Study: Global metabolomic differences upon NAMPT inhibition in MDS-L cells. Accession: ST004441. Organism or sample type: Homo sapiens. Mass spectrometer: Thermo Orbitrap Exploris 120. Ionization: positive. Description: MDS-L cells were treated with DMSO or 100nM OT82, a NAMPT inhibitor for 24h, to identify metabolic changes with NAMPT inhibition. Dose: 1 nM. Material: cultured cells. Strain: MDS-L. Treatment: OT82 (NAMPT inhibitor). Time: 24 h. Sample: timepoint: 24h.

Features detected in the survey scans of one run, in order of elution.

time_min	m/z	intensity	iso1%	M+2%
1.98	305.136	6.3e4	-	-
1.98	363.178	5.8e4	-	-
1.98	74.060	4.4e4	-	-
1.98	411.199	4.3e4	-	-
1.98	69.070	4.3e4	-	-
1.98	171.149	2.9e5	-	-
1.98	405.285	2.0e5	-	-
1.98	390.249	1.7e5	-	-
1.98	327.180	1.6e5	-	-
1.98	135.081	1.2e5	-	-
1.98	383.147	1.1e5	-	-
1.98	494.324	1.1e5	-	-
1.98	318.228	6.3e4	-	-
1.98	198.185	5.8e4	-	-
1.98	397.184	5.6e4	-	-
1.98	402.263	4.3e4	-	-
1.99	387.274	2.4e5	25	-
1.99	200.237	1.5e5	-	-
1.99	304.285	9.2e4	-	-
1.99	422.311	8.5e4	-	-
1.99	297.167	7.5e4	-	-
1.99	253.144	7.4e4	-	-
1.99	443.241	6.9e4	-	-
1.99	237.148	4.7e4	-	-
1.99	421.220	4.0e4	-	-
1.99	277.141	8.5e4	-	-
1.99	706.595	7.8e4	-	-
1.99	379.173	7.5e4	-	-
1.99	256.264	7.1e4	-	-
1.99	423.199	5.1e4	-	-
1.99	313.162	4.1e4	-	-
2.00	244.264	3.8e5	19	-
2.00	186.131	3.0e5	-	-
2.00	315.178	9.0e4	-	-
2.00	391.284	8.6e4	-	-
2.00	108.023	8.0e4	-	-
2.00	255.159	5.9e4	-	-
2.00	344.280	5.8e4	-	-
2.00	319.152	4.4e4	-	-
2.00	199.130	1.1e5	-	-
2.00	351.178	7.8e4	-	-
2.00	437.178	7.5e4	-	-
2.00	421.265	6.7e4	-	-
2.00	379.209	4.6e4	-	-
2.00	358.222	3.9e4	-	-
2.01	706.539	1.7e5	-	-
2.01	705.589	1.4e5	-	-
2.01	718.575	1.1e5	-	-
2.01	309.167	8.2e4	-	-
2.01	401.762	7.9e4	-	-
2.01	344.207	3.8e4	-	-
2.01	272.295	2.7e5	-	-
2.01	274.084	1.2e5	-	-
2.01	813.685	9.9e4	-	-
2.01	453.189	8.5e4	-	-
2.01	298.274	7.7e4	-	-
2.01	320.066	7.5e4	-	-
2.01	503.296	5.9e4	-	-
2.01	286.274	5.1e4	-	-
2.01	299.149	4.6e4	-	-
2.01	420.259	4.2e4	-	-
2.01	360.238	4.1e4	-	-
2.01	767.542	4.0e4	-	-
2.02	302.115	2.1e5	-	-
2.02	257.057	1.6e5	-	-
2.02	90.008	1.5e5	-	-
2.02	276.269	1.1e5	-	-
2.02	321.167	9.3e4	-	-
2.02	572.335	7.6e4	-	-
2.02	341.196	6.6e4	-	-
2.02	227.201	6.2e4	-	-
2.02	449.294	5.8e4	-	-
2.02	393.188	5.7e4	-	-
2.02	335.219	5.5e4	-	-
2.02	404.264	5.3e4	-	-
2.02	377.193	4.9e4	-	-
2.02	151.112	1.9e5	-	-
2.02	169.122	1.4e5	-	-
2.02	811.669	1.1e5	-	-
2.02	213.110	8.6e4	-	-
2.02	676.547	8.1e4	-	-
2.02	258.170	8.0e4	-	-
2.02	707.542	7.8e4	-	-
2.02	369.225	7.6e4	-	-
2.02	349.199	6.6e4	-	-
2.02	469.205	5.0e4	-	-
2.02	408.759	4.1e4	-	-
2.02	344.243	3.9e4	-	-
2.02	399.764	3.2e5	-	-
2.02	214.180	2.7e5	-	-
2.02	381.188	2.6e5	19	-
2.02	446.239	1.6e5	-	-
2.02	370.295	1.1e5	-	-
2.02	731.607	9.9e4	-	-
2.02	191.104	7.3e4	-	-
2.02	376.233	6.8e4	-	-
2.02	133.101	6.4e4	-	-
2.02	399.199	5.0e4	-	-
2.02	381.243	4.0e4	-	-
2.02	288.217	4.0e4	-	-
2.02	435.235	3.3e4	-	-
2.03	451.194	3.9e5	23	-
2.03	263.125	3.2e5	12	-
2.03	236.162	3.1e5	-	-
2.03	227.164	2.7e5	-	-
2.03	99.081	2.2e5	-	-
2.03	705.583	1.7e5	-	-
2.03	438.298	1.6e5	30	-
2.03	209.154	1.5e5	-	-
2.03	258.206	1.2e5	-	-
2.03	286.201	7.7e4	-	-
2.03	740.523	5.4e4	-	-
2.03	447.293	5.4e4	-	-
2.03	243.159	4.6e4	-	-
2.03	405.188	3.9e4	-	-
2.03	259.154	3.8e4	-	-
2.03	474.270	1.0e5	-	-
2.03	125.096	6.6e4	-	-
2.03	415.194	4.9e4	-	-
2.03	91.008	4.9e4	-	-
2.03	355.278	4.4e4	-	-
2.03	467.168	4.4e4	-	-
2.03	339.178	4.2e4	-	-
2.03	197.154	4.2e4	-	-
2.03	237.149	3.7e4	-	-
2.03	225.149	3.5e4	-	-
2.03	194.117	3.3e4	-	-
2.03	793.594	3.2e4	-	-
2.04	258.279	3.7e5	19	-
2.04	213.142	1.8e5	-	-
2.04	746.570	1.5e5	-	-
2.04	318.300	1.2e5	-	-
2.04	766.575	1.2e5	-	-
2.04	302.284	1.1e5	-	-
2.04	277.128	1.0e5	-	-
2.04	329.316	8.2e4	-	-
2.04	184.073	7.6e4	-	-
2.04	480.345	5.4e4	-	-
2.04	702.544	4.2e4	-	-
2.04	388.269	3.4e4	-	-
2.04	773.589	3.3e4	-	-
2.04	313.237	3.2e5	17	-
2.04	213.600	1.8e5	-	-
2.04	322.186	1.5e5	-	-
2.04	240.232	1.2e5	-	-
2.04	235.130	1.2e5	-	-
2.04	246.152	1.1e5	-	-
2.04	375.212	1.0e5	-	-
2.04	195.138	8.3e4	-	-
2.04	381.252	7.5e4	-	-
2.04	335.183	6.3e4	-	-
2.04	234.114	6.0e4	-	-
2.04	439.231	5.7e4	-	-
2.04	214.601	5.4e4	-	-
2.04	277.216	4.0e4	-	-
2.04	235.114	3.6e4	-	-
2.04	82.048	3.5e4	-	-
2.04	423.236	3.4e4	-	-
2.04	333.204	3.3e4	-	-
2.04	391.209	3.3e4	-	-
2.04	118.050	3.0e4	-	-
2.05	405.285	1.8e5	-	-
2.05	327.142	1.8e5	-	-
2.05	675.544	1.5e5	-	-
2.05	705.590	1.4e5	-	-
2.05	352.793	1.2e5	-	-
2.05	788.608	1.1e5	-	-
2.05	492.946	1.1e5	-	-
2.05	350.217	9.0e4	-	-
2.05	316.285	5.8e4	-	-
2.05	792.591	5.6e4	-	-
2.05	812.614	4.4e4	-	-
2.05	696.497	3.5e4	-	-
2.05	770.562	3.5e4	-	-
2.05	385.167	3.3e4	-	-
2.05	395.204	3.8e5	22	-
2.05	228.269	3.6e5	17	-
2.05	701.560	9.3e4	-	-
2.05	347.219	6.5e4	-	-
2.05	355.211	5.6e4	-	-
2.05	406.338	5.1e4	-	-
2.05	830.568	4.7e4	-	-
2.05	329.772	4.4e4	-	-
2.05	347.183	3.5e4	-	-
2.05	411.236	3.1e4	-	-
2.06	113.071	4.6e5	-	-
2.06	300.290	4.3e5	18	-
2.06	101.071	2.2e5	-	-
2.06	293.172	7.8e4	-	-
2.06	418.280	6.6e4	-	-
2.06	291.157	5.8e4	-	-
2.06	814.688	5.4e4	-	-
2.06	76.039	4.5e4	-	-
2.06	323.183	4.5e4	-	-
2.06	746.511	3.8e4	-	-
2.06	536.166	3.7e4	-	-
2.06	851.558	3.6e4	-	-
2.06	179.064	3.1e4	-	-
2.06	733.558	4.8e5	24	-
2.06	118.528	3.2e5	-	-
2.06	408.258	1.6e5	-	-
2.06	344.289	1.5e5	-	-
2.06	348.326	1.2e5	-	-
2.06	225.196	6.4e4	-	-
2.06	270.316	6.0e4	-	-
2.06	353.801	5.6e4	-	-
2.06	407.204	4.6e4	-	-
2.06	374.290	3.2e4	-	-
2.06	716.523	3.1e4	-	-
2.07	759.573	2.9e5	-	-
2.07	211.133	1.3e5	-	-
2.07	465.210	1.1e5	-	-
2.07	385.183	1.0e5	-	-
2.07	247.178	7.2e4	-	-
2.07	341.157	7.0e4	-	-
2.07	756.549	4.3e4	-	-
2.07	307.188	4.0e4	-	-
2.07	769.558	1.4e5	-	-
2.07	374.327	9.5e4	-	-
2.07	265.177	6.1e4	-	-
2.07	730.539	5.8e4	-	-
2.07	330.228	4.9e4	-	-
2.07	822.524	4.8e4	-	-
2.07	383.259	4.3e4	-	-
2.07	171.186	4.1e4	-	-
2.07	319.224	3.7e4	-	-
2.07	720.591	3.5e4	-	-
2.07	372.311	3.7e5	-	-
2.07	316.321	3.5e5	-	-
2.07	312.289	2.6e5	-	-
2.07	273.254	1.6e5	-	-
2.07	69.070	7.5e4	-	-
2.07	352.898	7.1e4	-	-
2.07	238.907	6.0e4	-	-
2.07	337.235	5.7e4	-	-
2.07	793.544	4.8e4	-	-
2.08	242.284	1.8e5	-	-
2.08	90.008	1.4e5	-	-
2.08	329.270	1.4e5	-	-
2.08	112.520	1.1e5	-	-
2.08	136.022	1.0e5	-	-
2.08	746.606	9.9e4	46	-
2.08	643.570	3.2e5	-	-
2.08	352.291	2.9e5	-	-
2.08	130.533	2.7e5	-	-
2.08	502.293	2.2e5	-	-
2.08	784.586	2.2e5	-	-
2.08	88.509	1.9e5	-	-
2.08	134.097	1.8e5	-	-
2.08	768.590	1.7e5	-	-
2.08	193.159	1.6e5	-	-
2.08	92.057	1.6e5	-	-
2.08	266.152	1.2e5	-	-
2.08	351.214	1.1e5	-	-
2.08	397.325	1.0e5	-	-
2.08	223.169	1.0e5	-	-
2.08	498.902	1.0e5	-	-
2.08	420.885	9.1e4	-	-
2.08	134.095	9.1e4	-	-
2.08	321.203	7.7e4	-	-
2.08	363.215	7.4e4	-	-
2.08	175.148	7.4e4	-	-
2.08	719.579	6.6e4	-	-
2.08	722.512	6.5e4	-	-
2.08	702.563	5.0e4	-	-
2.08	229.141	4.6e4	-	-
2.08	697.526	4.5e4	-	-
2.09	407.756	4.0e5	-	-
2.09	768.554	3.1e5	-	-
2.09	780.553	3.0e5	-	-
2.09	810.602	2.9e5	-	-
2.09	400.266	2.2e5	-	-
2.09	191.164	1.8e5	-	-
2.09	265.141	1.5e5	-	-
2.09	152.995	1.3e5	-	-
2.09	133.530	1.2e5	-	-
2.09	357.301	1.1e5	-	-
2.09	394.242	1.1e5	-	-
2.09	163.991	1.1e5	-	-
2.09	748.528	1.1e5	-	-
2.09	766.539	1.0e5	-	-
2.09	727.567	1.0e5	-	-
2.09	272.222	1.0e5	-	-
2.09	263.162	9.8e4	-	-
2.09	183.988	9.1e4	-	-
2.09	362.853	8.6e4	-	-
2.09	180.990	8.4e4	-	-
2.09	130.905	7.9e4	-	-
2.09	128.071	7.8e4	-	-
2.09	182.962	7.8e4	-	-
2.09	807.573	6.5e4	-	-
2.09	566.889	6.3e4	-	-
2.09	224.992	5.8e4	-	-
2.09	389.727	5.8e4	-	-
2.09	744.591	5.5e4	-	-
2.09	105.520	5.0e4	-	-
2.09	101.071	4.8e5	-	-
2.09	99.056	4.5e5	-	-
2.09	754.537	3.4e5	50	-
2.09	724.528	2.1e5	42	-
2.09	255.159	1.6e5	-	-
2.09	211.169	1.4e5	-	-
2.09	440.869	1.3e5	-	-
2.09	750.544	1.2e5	53	-
2.09	74.060	1.1e5	-	-
2.09	306.895	8.4e4	-	-
2.09	716.560	8.4e4	-	-
2.09	80.948	7.9e4	-	-
2.09	450.321	7.8e4	-	-
2.09	139.075	5.7e4	-	-
2.09	610.185	5.2e4	-	-
2.09	678.507	5.0e4	-	-
2.09	135.080	4.8e4	-	-
2.09	255.232	3.9e4	-	-
2.10	409.220	1.7e5	-	-
2.10	794.606	1.1e5	-	-
2.10	704.524	9.0e4	-	-
2.10	121.065	8.0e4	-	-
2.10	790.536	6.1e4	-	-
2.10	284.910	5.8e4	-	-
2.10	804.553	5.2e4	-	-
2.10	795.574	4.9e4	-	-
2.10	116.107	4.7e4	-	-
2.10	253.180	4.5e4	-	-
2.10	479.225	4.8e5	31	-
2.10	787.605	4.5e5	-	-
2.10	398.327	3.5e5	31	-
2.10	808.584	3.4e5	63	-
2.10	762.591	2.8e5	26	-
2.10	416.352	2.1e5	38	-
2.10	393.740	1.5e5	-	-
2.10	785.590	1.1e5	-	-
2.10	747.574	8.9e4	-	-
2.10	294.865	8.6e4	-	-
2.10	772.585	8.5e4	-	-
2.10	832.583	7.8e4	79	-
2.10	754.063	7.7e4	-	-
2.10	769.593	7.1e4	-	-
2.10	836.617	6.7e4	-	-
2.10	685.436	5.6e4	-	-
2.10	728.521	4.6e4	-	-
2.10	139.963	4.5e4	-	-
2.11	216.923	3.1e5	-	-
2.11	158.964	3.1e5	-	-
2.11	99.014	2.6e5	-	-
2.11	159.969	2.1e5	-	-
2.11	177.164	2.0e5	-	-
2.11	90.008	1.8e5	-	-
2.11	781.556	1.7e5	-	-
2.11	811.605	1.3e5	-	-
2.11	372.882	1.3e5	-	-
2.11	834.601	7.5e4	-	-
2.11	767.578	7.1e4	-	-
2.11	735.574	6.9e4	-	-
2.11	319.225	5.9e4	-	-
2.11	794.568	5.4e4	-	-
2.11	488.873	5.2e4	-	-
2.11	131.162	4.9e4	-	-
2.11	730.539	4.1e4	-	-
2.11	702.544	4.0e4	-	-
2.11	277.201	3.4e4	-	-
2.11	295.227	3.5e5	-	-
2.11	313.238	2.2e5	-	-
2.11	430.914	1.9e5	-	-
2.11	348.326	1.9e5	-	-
2.11	327.214	1.0e5	-	-
2.11	474.270	7.8e4	-	-
2.11	213.600	6.9e4	-	-
2.11	151.075	6.4e4	-	-
2.11	307.188	6.3e4	-	-
2.11	454.192	6.0e4	-	-
2.11	305.172	5.9e4	-	-
2.11	171.186	5.7e4	-	-
2.11	374.882	5.4e4	-	-
2.11	690.544	3.9e4	-	-
2.11	153.127	3.5e4	-	-
2.11	104.107	3.4e4	-	-
2.11	119.528	3.4e4	-	-
2.11	279.093	4.2e5	20	-
2.11	850.555	1.2e5	50	-
2.11	218.920	1.1e5	-	-
2.11	375.212	8.9e4	-	-
2.11	217.105	7.4e4	-	-
2.11	249.146	6.1e4	-	-
2.11	385.167	5.7e4	-	-
2.11	335.219	5.5e4	-	-
2.11	181.122	5.2e4	-	-
2.11	239.164	4.5e4	-	-
2.11	795.610	4.1e4	-	-
2.11	318.316	4.0e4	-	-
2.11	367.209	3.9e4	-	-
2.12	362.926	2.9e5	-	-
2.12	192.138	1.5e5	-	-
2.12	272.258	1.4e5	-	-
2.12	454.171	9.9e4	-	-
2.12	171.138	7.3e4	-	-
2.12	294.240	5.5e4	-	-
2.12	742.575	4.9e4	-	-
2.12	376.306	4.4e4	-	-
2.12	173.078	4.4e4	-	-
